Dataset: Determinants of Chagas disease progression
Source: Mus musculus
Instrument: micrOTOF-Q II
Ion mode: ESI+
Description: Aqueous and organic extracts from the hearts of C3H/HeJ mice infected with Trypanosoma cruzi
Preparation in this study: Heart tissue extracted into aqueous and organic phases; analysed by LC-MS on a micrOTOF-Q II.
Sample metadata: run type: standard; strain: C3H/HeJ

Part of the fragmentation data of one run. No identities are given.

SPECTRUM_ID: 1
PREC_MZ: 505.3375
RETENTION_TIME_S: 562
mz	I(rel)
273.178	1
331.210	1
403.228	1
405.229	1
413.260	1
457.286	1
458.299	1
502.364	1
502.819	1
503.302	11
503.819	1
505.336	100
//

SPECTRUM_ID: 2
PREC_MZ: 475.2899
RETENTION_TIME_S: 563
mz	I(rel)
140.098	3
213.126	2
303.164	1
305.719	1
371.250	3
372.248	1
373.199	1
377.123	1
427.274	1
428.226	1
429.284	16
430.285	3
473.272	2
475.288	100
//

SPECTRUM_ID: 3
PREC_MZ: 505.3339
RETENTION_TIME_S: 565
mz	I(rel)
331.215	1
332.228	1
336.124	1
355.202	1
360.226	1
403.228	2
404.242	1
457.279	1
458.281	1
463.256	1
502.338	1
503.295	10
505.334	100
//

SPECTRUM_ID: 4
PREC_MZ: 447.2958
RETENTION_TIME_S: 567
mz	I(rel)
294.193	1
313.198	1
345.203	2
346.186	1
347.171	1
399.245	1
401.269	1
411.409	1
444.275	1
445.269	11
445.435	1
447.294	100
//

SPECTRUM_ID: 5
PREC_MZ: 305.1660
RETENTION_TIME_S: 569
mz	I(rel)
91.066	2
153.075	2
303.180	10
305.163	100
//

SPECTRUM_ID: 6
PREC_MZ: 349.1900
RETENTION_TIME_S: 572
mz	I(rel)
268.083	2
346.226	3
346.348	3
347.201	24
349.188	100
//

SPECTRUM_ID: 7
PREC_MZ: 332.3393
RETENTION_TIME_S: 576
mz	I(rel)
91.071	16
92.071	4
240.278	69
241.282	12
292.072	1
312.132	1
329.204	2
332.337	100
//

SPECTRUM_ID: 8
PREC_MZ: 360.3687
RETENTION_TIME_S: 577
mz	I(rel)
91.070	9
92.073	1
241.967	1
268.096	1
268.309	68
269.311	10
270.314	1
284.301	1
357.190	2
360.368	100
//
